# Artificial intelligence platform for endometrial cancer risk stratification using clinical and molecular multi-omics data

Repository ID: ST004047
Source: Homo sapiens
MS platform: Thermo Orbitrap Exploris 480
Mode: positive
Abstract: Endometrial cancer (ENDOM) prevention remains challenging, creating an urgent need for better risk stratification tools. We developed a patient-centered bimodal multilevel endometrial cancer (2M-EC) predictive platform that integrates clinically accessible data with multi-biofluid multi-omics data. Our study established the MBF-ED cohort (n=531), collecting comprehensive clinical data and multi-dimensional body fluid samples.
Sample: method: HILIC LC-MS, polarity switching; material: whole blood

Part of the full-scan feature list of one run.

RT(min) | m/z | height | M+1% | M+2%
7.45 | 371.037 | 5.0e6 | - | -
7.45 | 357.020 | 4.1e6 | - | -
7.45 | 1041.100 | 2.3e6 | - | -
7.46 | 749.011 | 3.7e6 | - | -
7.46 | 390.983 | 3.5e6 | - | -
7.46 | 229.119 | 2.8e6 | - | -
7.46 | 241.032 | 1.8e6 | - | -
7.46 | 1025.136 | 1.6e6 | - | -
7.46 | 674.119 | 1.5e6 | - | -
7.48 | 733.045 | 5.5e6 | - | -
7.48 | 199.069 | 5.4e6 | - | -
7.48 | 755.027 | 3.0e6 | 35 | -
7.48 | 695.098 | 2.8e6 | 26 | -
7.48 | 717.080 | 2.0e6 | - | -
7.48 | 777.009 | 2.0e6 | - | -
7.48 | 739.062 | 1.9e6 | - | -
7.48 | 567.036 | 1.4e6 | - | -
7.48 | 643.000 | 9.3e5 | - | -
7.48 | 84.044 | 7.3e5 | - | -
7.49 | 560.997 | 3.2e6 | - | -
7.49 | 518.986 | 1.7e6 | - | -
7.49 | 485.011 | 1.7e6 | - | -
7.49 | 548.965 | 1.5e6 | - | -
7.49 | 611.000 | 1.2e6 | - | -
7.49 | 589.018 | 1.2e6 | - | -
7.49 | 783.025 | 9.0e5 | - | -
7.49 | 761.043 | 9.0e5 | - | -
7.49 | 600.989 | 8.8e5 | - | -
7.49 | 624.950 | 7.7e5 | - | -
7.49 | 525.003 | 7.3e5 | - | -
7.49 | 638.999 | 6.9e5 | - | -
7.49 | 137.046 | 6.7e5 | - | -
7.49 | 690.922 | 5.9e5 | - | -
7.49 | 551.069 | 5.8e5 | - | -
7.50 | 443.000 | 2.9e6 | 13 | -
7.50 | 508.972 | 2.0e6 | - | -
7.50 | 573.051 | 1.2e6 | - | -
7.50 | 436.983 | 1.1e6 | - | -
7.50 | 595.034 | 9.7e5 | - | -
7.50 | 584.958 | 9.6e5 | - | -
7.50 | 351.158 | 7.5e5 | - | -
7.50 | 590.975 | 7.3e5 | - | -
7.50 | 632.981 | 6.3e5 | - | -
7.50 | 608.919 | 6.1e5 | - | -
7.50 | 187.999 | 5.8e5 | - | -
7.50 | 614.934 | 5.7e5 | - | -
7.50 | 542.947 | 5.4e5 | - | -
7.51 | 258.981 | 3.6e6 | - | -
7.51 | 274.911 | 2.6e6 | - | -
7.51 | 280.962 | 2.4e6 | - | -
7.51 | 496.340 | 2.2e6 | 21 | -
7.51 | 234.918 | 2.2e6 | - | -
7.51 | 340.882 | 1.3e6 | - | -
7.51 | 518.322 | 1.2e6 | - | -
7.51 | 757.399 | 7.7e5 | 47 | -
7.51 | 446.846 | 7.5e5 | - | -
7.51 | 473.345 | 7.1e5 | - | -
7.51 | 517.371 | 6.9e5 | - | -
7.51 | 502.955 | 6.6e5 | - | -
7.51 | 520.340 | 5.9e5 | - | -
7.51 | 78.956 | 5.8e5 | - | -
7.51 | 429.319 | 5.7e5 | - | -
7.51 | 709.449 | 5.7e5 | - | -
7.51 | 561.398 | 5.7e5 | - | -
7.51 | 630.967 | 5.6e5 | - | -
7.51 | 605.424 | 5.5e5 | - | -
7.51 | 309.093 | 5.3e5 | - | -
7.51 | 320.955 | 5.2e5 | - | -
7.52 | 144.985 | 1.7e6 | - | -
7.52 | 279.057 | 1.5e6 | - | -
7.52 | 154.969 | 1.2e6 | - | -
7.52 | 365.203 | 1.0e6 | - | -
7.52 | 202.969 | 6.7e5 | - | -
7.52 | 433.005 | 6.4e5 | - | -
7.52 | 332.895 | 5.4e5 | - | -
7.52 | 340.983 | 5.3e5 | - | -
7.52 | 666.961 | 5.2e5 | - | -
7.52 | 649.451 | 5.1e5 | - | -
7.53 | 292.960 | 3.7e6 | 8 | -
7.53 | 226.988 | 3.3e6 | - | -
7.53 | 316.921 | 2.9e6 | - | -
7.53 | 221.051 | 2.7e6 | 9 | -
7.53 | 250.949 | 2.1e6 | - | -
7.53 | 533.079 | 1.8e6 | 12 | -
7.53 | 362.965 | 1.4e6 | - | -
7.53 | 332.952 | 1.3e6 | - | -
7.53 | 178.059 | 9.8e5 | - | -
7.53 | 226.117 | 5.9e5 | - | -
7.53 | 462.878 | 5.5e5 | - | -
7.53 | 520.920 | 5.3e5 | - | -
7.54 | 110.071 | 3.1e6 | 9 | -
7.54 | 119.082 | 2.3e6 | - | -
7.54 | 398.924 | 1.3e6 | - | -
7.54 | 258.111 | 1.3e6 | - | -
7.54 | 348.070 | 1.1e6 | - | -
7.54 | 422.885 | 1.0e6 | - | -
7.54 | 538.931 | 9.8e5 | - | -
7.54 | 438.917 | 9.7e5 | - | -
7.54 | 337.050 | 9.1e5 | - | -
7.54 | 374.963 | 7.9e5 | - | -
